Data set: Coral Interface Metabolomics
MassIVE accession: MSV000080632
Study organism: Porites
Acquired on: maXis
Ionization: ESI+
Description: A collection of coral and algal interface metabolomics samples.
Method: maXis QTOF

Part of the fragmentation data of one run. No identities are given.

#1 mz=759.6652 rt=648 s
256.8238=20; 428.7030=29; 430.6960=28; 432.6930=27; 434.6920=27; 488.6542=40; 490.6540=100; 544.6139=26; 546.6147=50; 548.6131=40

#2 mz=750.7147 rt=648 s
372.7388=41; 374.7343=45; 427.7385=42; 428.6991=38; 430.6998=100; 432.6944=79; 483.6988=35; 485.7042=31; 486.6580=28; 488.6556=37

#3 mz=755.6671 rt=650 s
256.8232=38; 372.7345=26; 376.7281=25; 430.6989=22; 432.6952=81; 434.6905=31; 485.7053=22; 486.6590=28; 488.6569=92; 490.6523=100

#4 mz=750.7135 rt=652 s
254.8256=20; 256.8198=31; 372.7397=47; 374.7375=34; 427.7400=21; 428.6984=41; 430.6974=100; 432.6948=34; 434.6875=19; 485.6969=20

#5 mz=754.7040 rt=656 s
370.7386=29; 372.7349=40; 428.6982=42; 430.6975=72; 432.6905=100; 434.6948=62; 485.6919=26; 486.6586=69; 488.6532=77; 490.6557=58

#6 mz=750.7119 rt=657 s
254.8217=31; 256.8181=31; 372.7381=73; 374.7344=62; 376.7339=35; 428.7011=53; 430.6940=100; 432.6931=66; 486.6566=27; 488.6583=27

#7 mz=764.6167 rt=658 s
256.8204=41; 432.6945=39; 434.6937=32; 488.6593=38; 490.6505=55; 546.6061=45; 548.6058=100; 550.6098=71; 552.6028=31; 606.5697=28

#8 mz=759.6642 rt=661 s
254.8226=42; 256.8207=49; 428.6996=43; 430.6956=52; 432.6932=41; 434.6964=56; 488.6541=50; 490.6530=100; 546.6163=53; 548.6115=58

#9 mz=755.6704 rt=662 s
256.8197=32; 374.7279=25; 430.6988=35; 432.6940=98; 486.6549=54; 487.6942=19; 488.6560=100; 490.6548=99; 492.6505=31; 546.6170=20

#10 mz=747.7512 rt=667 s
372.7387=100; 374.7361=55; 425.7438=41; 427.7421=28; 428.6980=56; 429.7342=30; 430.6964=88; 432.6953=33; 484.7221=32; 686.4407=29

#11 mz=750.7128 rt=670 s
372.7434=34; 374.7386=44; 376.7310=36; 430.6968=100; 432.6945=96; 434.6913=43; 480.7401=27; 483.7037=27; 486.6568=33; 488.6601=42

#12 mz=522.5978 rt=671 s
87.9729=8; 155.1003=9; 193.0798=9; 194.1613=9; 195.0931=8; 198.8594=12; 254.8227=14; 269.2402=8; 401.1720=8; 522.5986=100

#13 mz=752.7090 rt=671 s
372.7395=29; 374.7378=46; 428.7000=51; 430.6954=91; 432.6938=100; 434.6881=42; 485.6960=41; 486.6585=46; 488.6526=59; 490.6520=54

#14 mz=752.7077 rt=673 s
254.8287=32; 372.7394=39; 376.7278=30; 430.6940=100; 431.7336=29; 432.6935=96; 434.6879=53; 486.6573=51; 488.6562=63; 490.6502=44

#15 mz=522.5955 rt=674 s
80.9452=10; 142.8975=11; 172.0692=8; 193.0133=7; 200.8573=8; 251.1516=7; 256.8168=7; 425.4037=8; 454.2061=6; 522.5953=100

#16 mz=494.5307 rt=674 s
80.9470=26; 134.1668=18; 198.8634=24; 200.8573=22; 242.2487=40; 242.2845=15; 259.1019=18; 270.2823=16; 283.9436=22; 494.5309=100

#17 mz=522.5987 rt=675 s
85.0957=5; 104.0053=9; 140.9016=5; 147.0152=8; 151.0120=6; 153.0820=6; 175.0300=6; 183.1001=6; 254.0556=5; 522.5961=100

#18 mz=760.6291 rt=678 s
256.8205=27; 430.6988=56; 432.6961=85; 434.6892=41; 488.6544=77; 490.6519=100; 492.6512=60; 546.6136=64; 548.6115=73; 550.6086=36

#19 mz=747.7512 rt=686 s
369.7800=40; 370.7437=47; 372.7374=100; 374.7327=61; 425.7397=55; 427.7365=42; 428.6948=68; 429.7379=31; 430.6937=94; 432.6903=47

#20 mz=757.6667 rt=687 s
254.8208=30; 256.8204=36; 430.6973=39; 432.6906=79; 434.6875=34; 436.6897=57; 488.6552=100; 490.6512=96; 544.6133=42; 546.6152=57

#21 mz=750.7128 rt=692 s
256.8206=35; 372.7419=39; 374.7382=39; 376.7339=24; 427.7347=37; 428.6998=45; 429.7323=25; 430.6965=100; 432.6964=89; 488.6516=28

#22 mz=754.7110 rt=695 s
378.7309=38; 428.6987=39; 430.6964=100; 432.6959=74; 434.6913=58; 485.6946=37; 486.6606=36; 488.6546=78; 490.6541=98; 546.6187=33

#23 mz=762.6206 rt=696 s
372.7353=34; 428.6977=32; 430.6951=39; 432.6909=67; 488.6538=42; 490.6541=44; 546.6140=85; 548.6086=100; 550.6038=44; 552.6037=35

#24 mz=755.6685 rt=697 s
374.7372=22; 428.7008=27; 430.6970=43; 432.6920=60; 434.6885=40; 485.6888=26; 486.6582=42; 488.6549=100; 490.6511=68; 543.6553=30

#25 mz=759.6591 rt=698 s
372.7346=45; 374.7351=38; 430.6943=42; 432.6952=57; 434.6926=41; 488.6553=67; 490.6513=100; 546.6124=74; 548.6072=78; 550.6050=39

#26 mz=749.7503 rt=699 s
254.8203=30; 372.7384=50; 374.7337=71; 376.7304=60; 428.6977=83; 430.6951=100; 432.6935=87; 482.7337=33; 483.6961=31; 485.6939=29

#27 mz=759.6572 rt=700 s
254.8222=44; 374.7349=26; 432.6920=33; 434.6896=38; 488.6557=41; 490.6514=100; 544.6198=26; 546.6069=61; 548.6133=55; 550.6021=21

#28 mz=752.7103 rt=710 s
254.8270=33; 372.7399=38; 376.7317=30; 428.7023=33; 430.6970=100; 432.6942=97; 434.6927=46; 485.7035=47; 486.6587=54; 488.6585=45

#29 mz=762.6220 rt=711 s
256.8246=39; 372.7386=30; 432.6972=52; 434.6884=33; 488.6540=34; 490.6552=62; 492.6515=43; 546.6171=41; 548.6125=100; 550.6091=72

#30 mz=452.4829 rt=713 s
116.1045=11; 124.1140=10; 169.0411=12; 228.2344=31; 244.8536=13; 246.1431=11; 250.0160=11; 256.2653=11; 450.9041=12; 452.4823=100

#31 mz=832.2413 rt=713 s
166.0941=21; 221.0834=21; 239.0974=33; 240.0938=22; 281.0406=20; 299.0621=45; 301.0537=20; 355.0674=100; 356.0708=49; 415.0536=18

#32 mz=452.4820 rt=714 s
98.9176=8; 110.0946=7; 116.1065=14; 124.0896=8; 174.0003=7; 228.2312=19; 256.2605=21; 329.1656=9; 340.3527=8; 452.4823=100

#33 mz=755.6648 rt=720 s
372.7397=22; 374.7343=21; 428.6993=36; 430.6971=56; 432.6946=50; 434.6893=31; 488.6541=100; 492.6504=33; 546.6139=28; 548.6060=25

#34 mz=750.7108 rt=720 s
258.8171=33; 374.7335=80; 376.7309=49; 428.6963=59; 429.7386=35; 430.6959=100; 432.6940=99; 434.6885=45; 486.6559=31; 488.6526=46

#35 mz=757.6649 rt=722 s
254.8216=24; 256.8206=40; 430.6969=40; 432.6900=69; 434.6919=44; 486.6562=38; 488.6553=65; 490.6514=100; 546.6152=49; 548.6103=28

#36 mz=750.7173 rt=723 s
256.8183=26; 372.7403=36; 374.7356=35; 428.6992=49; 430.6988=100; 432.6963=75; 434.6884=30; 482.7374=31; 483.7060=41; 485.6966=29

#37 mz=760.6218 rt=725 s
256.8184=39; 430.7022=39; 432.6918=27; 434.6946=31; 436.6876=25; 490.6523=59; 492.6552=52; 546.6140=50; 548.6116=100; 550.6116=29

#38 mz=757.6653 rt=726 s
254.8255=36; 256.8221=32; 372.7379=43; 430.6993=35; 432.6946=44; 434.6899=31; 488.6553=64; 490.6526=100; 492.6503=32; 546.6155=53

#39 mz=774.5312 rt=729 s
254.8235=58; 256.8220=71; 258.8158=44; 372.7355=100; 430.6947=73; 432.6898=86; 434.6890=45; 486.6651=46; 488.6562=74; 492.6532=53

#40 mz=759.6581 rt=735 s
254.8226=36; 256.8193=71; 258.8152=33; 372.7370=41; 430.6968=75; 432.6935=86; 488.6568=67; 490.6533=100; 546.6164=100; 548.6086=66

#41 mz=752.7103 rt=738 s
372.7345=50; 374.7351=49; 376.7307=28; 428.6987=51; 430.6964=64; 432.6976=100; 434.6902=39; 486.6574=49; 488.6588=36; 490.6511=26

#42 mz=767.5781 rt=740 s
256.8191=100; 372.7392=53; 374.7349=49; 430.6944=47; 432.6935=48; 488.6505=48; 548.6088=61; 550.6072=45; 552.6044=53; 606.5674=45

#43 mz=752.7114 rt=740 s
374.7340=40; 376.7303=41; 428.6996=58; 430.6970=100; 432.6917=68; 434.6903=48; 485.6992=38; 486.6527=47; 488.6534=67; 490.6502=37

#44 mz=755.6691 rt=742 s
196.8676=27; 256.8210=30; 372.7351=55; 374.7364=30; 430.7015=52; 432.6942=67; 434.6871=46; 436.6857=31; 486.6540=30; 488.6579=100

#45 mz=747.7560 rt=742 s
369.7765=34; 370.7422=38; 372.7404=42; 374.7383=53; 425.7463=38; 427.7383=39; 428.7036=72; 430.6955=100; 432.6933=26; 483.6996=25

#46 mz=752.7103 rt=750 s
372.7382=25; 374.7344=30; 428.6955=36; 430.6975=89; 432.6940=68; 434.6953=36; 486.6552=39; 487.6897=28; 488.6555=100; 490.6538=40

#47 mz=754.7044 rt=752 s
196.8703=38; 258.8196=24; 372.7368=28; 430.6963=71; 432.6945=72; 434.6881=50; 486.6634=28; 487.6953=27; 488.6544=100; 490.6501=64

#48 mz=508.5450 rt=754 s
107.9629=10; 191.0136=10; 228.2304=10; 249.1584=9; 256.2618=11; 279.0810=9; 284.2922=24; 331.2607=12; 447.1547=10; 508.5459=100

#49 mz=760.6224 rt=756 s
254.8233=35; 256.8205=46; 374.7353=40; 428.6935=37; 432.6976=51; 490.6551=72; 492.6522=100; 546.6104=47; 548.6099=91; 550.6083=56

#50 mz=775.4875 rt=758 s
256.8192=100; 258.8180=39; 372.7359=26; 374.7341=30; 430.6956=65; 432.6940=41; 436.6856=23; 492.6504=26; 548.6246=24; 550.6078=25

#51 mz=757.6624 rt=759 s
254.8246=31; 256.8217=36; 372.7335=25; 430.6957=36; 432.6943=30; 434.6935=32; 486.6619=28; 488.6549=100; 492.6512=59; 544.6140=28

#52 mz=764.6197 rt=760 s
254.8249=45; 256.8205=44; 370.7377=27; 432.6935=35; 488.6581=41; 490.6559=41; 548.6117=100; 550.6116=34; 552.6059=34; 606.5706=40

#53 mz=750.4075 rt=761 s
372.7381=22; 374.7410=17; 427.7404=23; 428.7002=19; 430.6957=47; 432.6942=59; 709.3831=100; 710.3835=43; 711.3792=45; 712.3819=20

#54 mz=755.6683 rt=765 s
258.8151=41; 299.0611=34; 359.0249=28; 415.0336=31; 430.6979=33; 432.6978=68; 434.6931=50; 488.6543=87; 490.6523=100; 492.6527=43

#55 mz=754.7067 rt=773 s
254.8205=48; 372.7395=38; 374.7306=38; 430.6962=57; 432.6946=83; 434.6897=50; 486.6532=61; 488.6570=100; 490.6525=97; 544.6173=34

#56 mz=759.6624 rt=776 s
254.8236=38; 256.8199=39; 430.6959=37; 432.6969=51; 488.6578=57; 490.6543=64; 492.6504=100; 544.6239=38; 546.6158=55; 548.6119=57

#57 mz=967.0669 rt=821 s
120.0420=9; 197.0609=8; 229.1021=8; 536.7631=8; 541.1703=8; 580.5773=9; 898.5698=10; 922.0140=100; 922.1523=10; 923.0131=24

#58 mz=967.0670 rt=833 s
325.2030=13; 535.7088=12; 646.1387=15; 704.4293=12; 801.5773=15; 821.4645=14; 920.1852=12; 922.0090=100; 923.0068=44; 924.0032=14

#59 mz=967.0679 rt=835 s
125.0291=9; 624.5593=11; 630.6198=9; 706.4623=11; 824.5557=10; 842.5533=8; 892.4369=9; 922.0074=100; 923.0053=26; 923.3238=10
